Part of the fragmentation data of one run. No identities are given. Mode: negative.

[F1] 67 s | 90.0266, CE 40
s, above 25% of base peak: m/z 90.027
m, 5-25%: m/z 57.858 58.664 63.341

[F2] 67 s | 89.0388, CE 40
s, above 25% of base peak: m/z 71.013 87.008

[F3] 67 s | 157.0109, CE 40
s, above 25% of base peak: m/z 78.958 89.023 96.969
m, 5-25%: m/z 86.993 125.872 128.900 129.003 130.982 138.914
w, below 5%: m/z 70.999 102.988 114.989 122.891

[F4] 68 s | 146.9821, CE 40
s, above 25% of base peak: m/z 89.023
m, 5-25%: m/z 102.054 120.954 144.955

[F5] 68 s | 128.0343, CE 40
s, above 25% of base peak: m/z 88.039 128.035
w, below 5%: m/z 68.974

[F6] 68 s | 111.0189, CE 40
s, above 25% of base peak: m/z 111.019
m, 5-25%: m/z 78.958

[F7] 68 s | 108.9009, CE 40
s, above 25% of base peak: m/z 78.958 82.028 83.893 108.901

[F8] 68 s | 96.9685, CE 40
s, above 25% of base peak: m/z 78.958
m, 5-25%: m/z 96.969

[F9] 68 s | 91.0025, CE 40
s, above 25% of base peak: m/z 58.129 58.981

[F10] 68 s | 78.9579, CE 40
s, above 25% of base peak: m/z 78.958
w, below 5%: m/z 78.918

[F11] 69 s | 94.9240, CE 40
s, above 25% of base peak: m/z 78.958
w, below 5%: m/z 94.924

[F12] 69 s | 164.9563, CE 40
s, above 25% of base peak: m/z 78.958 96.969
m, 5-25%: m/z 89.023 92.927 121.064 136.932
w, below 5%: m/z 119.050 120.954 147.043

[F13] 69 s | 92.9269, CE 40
s, above 25% of base peak: m/z 92.927
w, below 5%: m/z 51.684 52.916 80.147

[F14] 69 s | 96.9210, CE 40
s, above 25% of base peak: m/z 78.958

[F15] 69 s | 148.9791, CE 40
s, above 25% of base peak: m/z 108.019
m, 5-25%: m/z 89.023 120.954
w, below 5%: m/z 92.926 104.958 122.950

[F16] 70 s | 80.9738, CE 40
s, above 25% of base peak: m/z 50.121 61.494

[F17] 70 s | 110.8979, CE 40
s, above 25% of base peak: m/z 78.957 87.297 110.898

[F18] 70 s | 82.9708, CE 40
s, above 25% of base peak: m/z 51.977 54.377 58.576 58.603 58.882 60.101 61.785 65.444 68.341 69.148 69.486 72.416 72.794 74.323 75.829 76.452 77.363

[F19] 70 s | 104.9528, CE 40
s, above 25% of base peak: m/z 64.538

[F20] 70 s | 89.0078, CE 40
s, above 25% of base peak: m/z 71.013 87.008

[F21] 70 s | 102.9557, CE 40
s, above 25% of base peak: m/z 72.008 74.024 80.079
m, 5-25%: m/z 96.890

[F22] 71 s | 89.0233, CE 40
s, above 25% of base peak: m/z 89.023
w, below 5%: m/z 71.013 87.008

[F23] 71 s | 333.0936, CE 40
s, above 25% of base peak: m/z 89.023 303.085
m, 5-25%: m/z 52.020 78.958 94.924 135.029 243.065 267.071

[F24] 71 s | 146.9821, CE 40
s, above 25% of base peak: m/z 89.023
m, 5-25%: m/z 92.958 120.953

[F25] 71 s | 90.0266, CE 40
s, above 25% of base peak: m/z 90.027
m, 5-25%: m/z 62.813 75.082

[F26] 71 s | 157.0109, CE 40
s, above 25% of base peak: m/z 89.023 96.969
m, 5-25%: m/z 78.958 125.872 128.899 129.003 130.983 138.913
w, below 5%: m/z 86.993 90.026 102.988 114.987

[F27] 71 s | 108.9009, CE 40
s, above 25% of base peak: m/z 56.102 80.753 82.028 108.901

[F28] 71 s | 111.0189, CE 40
s, above 25% of base peak: m/z 111.019
m, 5-25%: m/z 59.999 75.457

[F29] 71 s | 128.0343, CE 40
s, above 25% of base peak: m/z 88.039 128.034

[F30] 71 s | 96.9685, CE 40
s, above 25% of base peak: m/z 78.958
m, 5-25%: m/z 96.969

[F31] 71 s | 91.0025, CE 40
s, above 25% of base peak: m/z 80.152

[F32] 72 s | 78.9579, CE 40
s, above 25% of base peak: m/z 78.958
w, below 5%: m/z 78.918 78.980

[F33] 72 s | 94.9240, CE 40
s, above 25% of base peak: m/z 78.958
w, below 5%: m/z 94.924

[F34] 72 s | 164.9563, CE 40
s, above 25% of base peak: m/z 78.958 96.969
m, 5-25%: m/z 89.023 120.953 136.932
w, below 5%: m/z 92.927 121.064

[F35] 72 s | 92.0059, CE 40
s, above 25% of base peak: m/z 59.203 73.988

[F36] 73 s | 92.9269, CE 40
s, above 25% of base peak: m/z 92.927
w, below 5%: m/z 51.283 54.189

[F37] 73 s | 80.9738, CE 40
s, above 25% of base peak: m/z 55.585

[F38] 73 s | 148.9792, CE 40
s, above 25% of base peak: m/z 89.023 108.019
m, 5-25%: m/z 50.028 120.953 122.951

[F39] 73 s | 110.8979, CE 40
s, above 25% of base peak: m/z 78.958 110.898

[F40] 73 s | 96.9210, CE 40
s, above 25% of base peak: m/z 78.958

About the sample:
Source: Homo sapiens
Acquired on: Thermo Q Exactive HF-X Orbitrap
Strain: SNU-668 Erastin-resistant
Material: gastric cancer cells
Genotype: ESRP1 knockdown (shRNA)
Method: negative ion mode
Run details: sample source: siESRP1_1; chromatography: Reversed phase; ACQUITY UPLC HSS T3 (100 x 2.1 mm, 1.8 µm)
Data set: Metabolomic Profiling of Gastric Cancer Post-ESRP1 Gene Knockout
